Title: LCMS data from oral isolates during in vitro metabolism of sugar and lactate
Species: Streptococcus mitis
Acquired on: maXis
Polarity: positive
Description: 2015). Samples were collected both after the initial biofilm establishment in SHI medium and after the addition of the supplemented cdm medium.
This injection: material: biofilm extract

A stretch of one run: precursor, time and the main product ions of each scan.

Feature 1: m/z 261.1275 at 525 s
main peaks [20-100%]: 261.1302. other peaks [0-20%]: 116.9692	130.9659	136.9268	143.9975	145.0646	158.0997	166.9769	180.9467	211.0958	215.8675	220.9292	222.1823	222.8948	240.0819	246.1048	259.2857.

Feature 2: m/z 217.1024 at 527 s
main peaks [20-100%]: 217.1028. other peaks [0-20%]: 110.9738	112.9639	116.9411	128.9815	134.9750	136.9335	142.0457	142.0671	146.9957	158.0771	174.1266	174.9926	176.9373	177.0247	184.9603	184.9901	193.0007	197.0110.

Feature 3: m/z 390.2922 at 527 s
main peaks [20-100%]: 175.0022	292.0379	369.0074	390.2967. other peaks [0-20%]: 149.0247	245.1346	258.9695	259.1328	265.2654	265.8881	272.9308	288.0925	304.9659	305.0945	305.3065	313.2056	325.7012	327.9571	338.9943	347.9867	349.0047	351.0526	351.1570	357.9699	358.0000	360.0099	365.0003	366.1342	388.2727.

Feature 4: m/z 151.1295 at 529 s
main peaks [20-100%]: 134.0965	135.1042	151.1319. other peaks [0-20%]: 120.0809	136.1058.

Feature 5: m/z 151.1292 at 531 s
main peaks [20-100%]: 134.0968	135.1041. other peaks [0-20%]: 120.0805	136.1070	151.1310.

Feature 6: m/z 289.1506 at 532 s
main peaks [20-100%]: 233.0919	289.1540. other peaks [0-20%]: 59.0826	97.9910	120.9658	171.0805	177.0301	186.1315	187.1429	193.0671	201.1643	206.9238	208.0160	215.9728	230.1191	230.8888	232.8747	234.9689	236.9866	237.9589	243.2097	247.1580	248.8976	250.9426	251.0498	261.0683	261.2195	271.1682	273.0854	274.9798	286.3083	287.2048	287.3176.

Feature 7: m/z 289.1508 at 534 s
main peaks [20-100%]: 233.0918	287.3217	289.1522. other peaks [0-20%]: 119.0880	166.0318	172.0685	177.0270	185.0090	188.9133	201.8620	213.8836	217.0299	230.9410	235.0970	238.8592	247.0297	250.8890	251.1034	254.2829	255.2072	265.9725	272.0766	287.1103.

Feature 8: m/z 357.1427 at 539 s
main peaks [20-100%]: 357.1461. other peaks [0-20%]: 140.1451	145.8951	163.1111	165.0562	170.9270	216.1395	217.0768	220.9321	227.0080	281.0724	285.0604	288.9240	306.9706	313.1965	314.1856	314.3480	315.1804	315.9024	319.0763	329.2018	332.1995	333.1859	335.0558	340.2854	344.9269	346.1959	355.2190	355.2815.

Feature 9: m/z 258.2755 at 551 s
main peaks [20-100%]: 104.9995	121.0968	127.0755	203.1819	258.2783. other peaks [0-20%]: 131.0844	136.9289	144.9064	160.9830	213.0753	232.9294	243.1011.

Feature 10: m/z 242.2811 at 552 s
main peaks [20-100%]: 240.1923	242.2833. other peaks [0-20%]: 101.9507	127.1495	139.1127	155.0019	161.1345	166.9434	182.0997	188.9769	192.9980	197.0166	203.1507	203.9798	207.1185	209.1484	210.1108	217.1354	226.1781	232.9354.

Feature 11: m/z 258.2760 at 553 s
main peaks [20-100%]: 181.9466	258.2787. other peaks [0-20%]: 136.1196	145.0142	167.1414	179.0030	182.9359	199.0218	212.9678	216.1336	249.9630	250.9300	256.2607.

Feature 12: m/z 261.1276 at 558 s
main peaks [20-100%]: 261.1309. other peaks [0-20%]: 109.1157	120.0827	136.9336	172.9468	175.0470	175.0997	196.9776	203.1337	258.9919	259.2809.

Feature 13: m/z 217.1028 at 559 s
main peaks [20-100%]: 217.1043. other peaks [0-20%]: 116.8745	131.0000	134.9265	142.9843	169.0173	174.9943	176.0015	176.9824	180.9065	182.1051	187.1211	190.0784	202.9238	215.0933	215.1254	215.2217.

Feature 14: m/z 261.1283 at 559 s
main peaks [20-100%]: 261.1284. other peaks [0-20%]: 136.9294	161.0107	161.0966	162.9281	198.9545	201.9214	217.8575	236.9744	241.0450	259.0912	259.2856.

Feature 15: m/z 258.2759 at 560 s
main peaks [20-100%]: 258.2792. other peaks [0-20%]: 140.9190	159.9543	163.1492	164.0860	175.9302	189.8644	193.1252	195.1801	197.9200	211.0553	223.9359	232.9445	245.1222	256.2958.

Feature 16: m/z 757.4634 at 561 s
main peaks [20-100%]: 757.4738. other peaks [0-20%]: 146.0250	173.0987	185.0767	243.1166	305.9068	306.2184	327.0244	334.3094	336.1605	351.2168	376.0330	392.8032	395.9690	414.2581	443.8987	458.9389	472.8784	481.3204	538.8728	549.8403	553.1868	566.9680	568.7322	587.7645	601.0692	643.9922	649.7712	673.3585	685.8309	698.0391	700.8181	713.0415	749.7071	753.5055	755.4432.

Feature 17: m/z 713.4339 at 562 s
main peaks [20-100%]: 713.4427. other peaks [0-20%]: 142.0624	226.9540	242.8838	264.9640	278.9344	287.1440	320.9382	337.9654	340.9465	373.8479	394.8727	404.1291	430.1320	437.1817	445.9598	457.0988	480.8925	488.1777	550.7926	555.2013	581.8158	599.9960	622.8835	641.3568	644.0359	653.7697	654.0140	671.7222	674.3347	679.8811	684.0024	690.5295	698.3649	702.3783	711.0975.

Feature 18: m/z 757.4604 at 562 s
main peaks [20-100%]: 757.4673. other peaks [0-20%]: 135.0027	190.0756	199.0948	278.9111	283.8989	302.8114	338.9613	398.9129	422.4317	426.7869	466.8645	565.8784	590.7887	591.0547	605.2382	606.1002	609.7216	632.7571	644.0005	655.8832	663.0947	672.0936	672.7232	675.0377	690.8171	695.2548	696.0212	696.8878	702.9692	710.0471	718.1842	732.0321	738.0105	738.4864	753.0792.

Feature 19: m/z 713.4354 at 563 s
main peaks [20-100%]: 713.4417. other peaks [0-20%]: 107.9691	135.0005	179.1042	226.9510	266.0536	270.9780	273.1446	275.9211	308.9864	364.8064	377.8645	397.8563	437.0985	463.2037	479.9764	504.3553	511.2034	521.8871	537.7644	549.7795	567.0200	572.9641	575.5060	582.0271	588.9858	606.8796	611.9153	626.4102	628.0400	632.9224	641.3619	644.0079	669.8459	678.8489	684.9762.

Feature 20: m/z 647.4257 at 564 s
main peaks [20-100%]: 644.0071	645.0176. other peaks [0-20%]: 163.1187	178.1333	207.1757	233.1875	244.1883	253.1670	277.2318	302.9222	306.9502	340.1899	350.0987	353.2337	395.7115	412.1584	430.8753	453.3155	472.8351	479.0525	524.8557	535.8877	537.7921	555.8346	566.8967	577.4987	578.0679	586.8528	599.2699	605.4390	612.2896	613.2108	624.9963	628.1448	631.9914	645.3145.

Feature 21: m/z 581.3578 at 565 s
main peaks [20-100%]: 581.3651. other peaks [0-20%]: 171.0649	183.1136	184.0736	200.0902	253.0815	296.9662	323.8864	341.2295	345.1783	346.9406	347.1724	360.7807	380.8919	413.2581	416.8382	418.9049	421.2422	434.8669	455.9761	463.8936	467.9833	476.0733	483.5409	491.3489	492.8898	504.3061	505.9835	507.3140	514.7643	519.8522	534.2809	542.2690	552.8123	573.5930	577.5751.

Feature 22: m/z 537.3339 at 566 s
main peaks [20-100%]: 537.3389. other peaks [0-20%]: 127.0373	142.0576	150.1274	171.0618	175.0232	183.0920	200.0226	215.0932	244.8822	252.0409	271.1484	274.1157	295.1068	331.1609	345.8996	388.8646	389.1826	400.9267	405.7951	424.8772	439.1646	451.8589	454.8378	481.3071	491.4459	508.4800	509.9980	513.1851	530.2266	530.6942	533.8669	534.2211	534.4603	535.3947	535.6711.

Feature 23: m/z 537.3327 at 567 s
main peaks [20-100%]: 537.3376. other peaks [0-20%]: 127.0350	156.0716	171.0648	175.9724	188.0696	217.0885	226.9569	260.8496	291.8916	303.1439	307.0094	307.9656	310.8748	326.2222	332.7827	344.8714	359.2060	361.8512	378.8477	394.3152	417.3665	425.1972	427.2228	445.1615	453.1840	453.9215	474.9578	476.3338	481.3158	493.0090	494.3444	521.3506	535.1323	535.3650	535.8231.

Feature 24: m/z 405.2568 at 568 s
main peaks [20-100%]: 405.2591. other peaks [0-20%]: 159.0444	173.0122	184.0654	188.9185	189.8780	200.0986	215.1370	247.1235	258.2845	264.2711	266.9145	292.0004	293.1272	298.9106	320.9738	333.1640	333.2475	337.0951	341.2331	358.3917	363.0068	363.8870	369.0303	372.1143	372.9018	381.8674	383.1597	401.0303.

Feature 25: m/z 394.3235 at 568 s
main peaks [20-100%]: 394.3274. other peaks [0-20%]: 173.0960	176.0040	191.0646	203.9030	234.9110	248.9760	254.9179	265.9335	268.8853	290.9845	294.9017	296.9045	297.9926	309.9806	319.1899	329.9496	338.9869	346.0032	348.0015	353.1438	355.2638	358.0112	360.0174	369.0303	370.1935	371.0363	372.2526	378.1469	392.3164.

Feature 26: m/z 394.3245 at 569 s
main peaks [20-100%]: 118.9252	145.0190	149.0272	176.9797	183.9818	184.9440	192.9565	194.9412	203.0003	212.9358	217.0122	220.8817	222.8709	282.9707	297.1103	313.1669	317.9680	319.9869	320.6815	323.4030	327.8922	329.1656	337.2048	338.1959	347.2000	348.9954	349.1274	360.0136	365.9819	373.2363	373.7094.

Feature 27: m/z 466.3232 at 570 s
main peaks [20-100%]: 423.2854	466.3301. other peaks [0-20%]: 98.9872	105.0668	142.0244	154.9375	165.9805	173.0204	178.9418	181.1904	198.1917	202.9692	216.9185	218.9251	262.9206	282.1211	305.8981	341.2259	349.0494	368.8966	376.2839	383.9472	389.8662	394.2126	400.9268	402.4706	405.2823	424.2865	425.2918	425.6653	428.9648	432.5129	444.7881	448.3169	449.3177	450.3247.

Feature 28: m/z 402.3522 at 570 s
main peaks [20-100%]: 159.9669	283.2616	402.3557. other peaks [0-20%]: 115.9648	124.1158	137.1386	149.9495	154.9425	240.0048	255.8945	267.0350	271.9290	276.9470	284.2684	289.9399	290.9676	291.9360	303.0747	329.9750	338.8954	340.8621	349.9945	353.9673	355.1102	356.9879	359.0025	359.2401	359.9949	360.9509	360.9887	361.1589	368.9998	377.0062	379.1074	381.1989	397.9516.

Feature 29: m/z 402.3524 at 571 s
main peaks [20-100%]: 283.2634	284.2632	402.3558. other peaks [0-20%]: 95.0833	96.0932	115.9576	129.0077	159.9720	164.0019	192.1336	218.9605	252.9296	255.0642	260.8369	262.8819	285.2765	285.9414	289.9501	294.0037	317.1240	323.2242	343.2177	344.2361	344.8937	347.9720	349.9943	354.2369	355.9314	359.9847	368.0066	369.0027	374.3330	378.0017	378.9796	392.3458	400.3084.

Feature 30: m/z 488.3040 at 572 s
main peaks [20-100%]: 365.3062	404.9818	427.2520	445.2629	488.3099. other peaks [0-20%]: 117.9981	146.0082	208.9585	238.8716	287.0059	293.1239	303.1475	305.9712	344.8641	355.2302	363.2990	369.0152	375.2153	381.2767	382.1632	382.9261	383.1677	392.9965	401.0146	402.1649	405.8033	419.1779	426.8159	428.2603	436.9238	442.0138	443.1904	446.2703	447.2890	448.4978	467.8069.

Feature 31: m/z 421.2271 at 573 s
main peaks [20-100%]: 421.2301. other peaks [0-20%]: 146.9821	170.1940	179.0775	188.9195	200.8821	214.9240	221.0534	234.9079	243.1507	250.9016	262.9367	295.1943	296.0753	299.2032	299.8473	302.1988	321.1436	327.1864	327.3124	331.2054	332.1913	337.1939	342.2708	354.2331	355.2077	362.9311	362.9917	363.6860	363.9213	365.1422	393.9676	400.4767	404.8857	418.3186	419.1902.

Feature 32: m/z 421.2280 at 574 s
main peaks [20-100%]: 421.2332. other peaks [0-20%]: 146.9813	151.0800	170.8697	182.9790	184.0736	203.0429	210.9685	214.9182	221.0623	224.8960	225.0721	256.3022	269.9177	270.9814	295.1890	313.2007	321.1458	323.9688	327.1576	329.0069	331.2133	341.2670	343.2767	348.2356	361.8400	377.9961	380.1389	391.8689	398.9408	404.3773	415.8637	419.2473	419.2921.

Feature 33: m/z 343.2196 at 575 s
main peaks [20-100%]: 105.0334	163.0761	164.0795. other peaks [0-20%]: 106.0483	134.9404	139.9732	148.8985	163.1984	165.0127	167.1389	182.0836	193.9253	194.9355	200.9244	261.0909	295.1924	327.1936	331.2162	340.0872	341.2590	343.2231.

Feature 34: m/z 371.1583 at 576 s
main peaks [20-100%]: 229.9259	369.3516	371.1610. other peaks [0-20%]: 97.9947	100.9716	165.9446	197.0110	209.0477	209.1513	211.9235	240.7886	247.9345	267.9561	285.9535	310.9380	313.9387	319.3073	335.2909	339.0053	339.1006	339.1666	346.1996	348.1055	349.0098	355.9637	359.2702.

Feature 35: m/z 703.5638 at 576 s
main peaks [20-100%]: 365.1341. other peaks [0-20%]: 184.0743	185.0794	341.2553	366.1289	463.8850	565.7885	643.7958	644.0134	703.5628.

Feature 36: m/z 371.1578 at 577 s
main peaks [20-100%]: 320.1365	335.2911	352.3267	369.2848	371.1606. other peaks [0-20%]: 109.1053	123.0847	125.9897	147.1164	149.9616	151.1435	155.1432	159.1197	163.1949	164.1497	165.1227	171.9484	183.1378	243.9458	274.9303	291.9424	297.9926	302.0915	309.1858	311.9425	317.2906	326.6609	333.0333	334.3013	349.0121	358.0114	369.3355.

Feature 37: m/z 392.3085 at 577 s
main peaks [20-100%]: 392.3106. other peaks [0-20%]: 100.9704	101.9507	121.9875	122.9964	149.0227	162.9449	216.9302	218.1013	247.9251	254.9212	270.0023	313.9458	322.8986	322.9880	330.9627	340.0027	347.9051	348.6516	350.1806	350.9519	352.0602	360.0137	362.0027	369.1604	380.2358.

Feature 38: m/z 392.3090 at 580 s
main peaks [20-100%]: 149.0246	392.3123. other peaks [0-20%]: 151.1313	180.9146	205.1441	210.8558	214.8803	245.0444	250.1834	256.8792	340.0065	344.8607	351.0042	353.0505	358.0114	360.0138	362.2604	367.2053	368.9005	371.7653	381.7587	390.2850.

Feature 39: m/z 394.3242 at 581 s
main peaks [20-100%]: 392.3135	394.3280. other peaks [0-20%]: 108.0933	131.0001	207.9644	220.9056	241.8461	255.1248	303.1858	313.2024	318.9947	321.0026	330.1090	341.9655	353.2788	360.0027	364.2177	369.0115	369.1913	375.8905	385.3252	390.8179	392.1450.

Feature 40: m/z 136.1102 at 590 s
main peaks [20-100%]: 121.0894	136.1129. other peaks [0-20%]: 101.9588	106.0627	120.0827	121.0640	134.0997	134.1041.
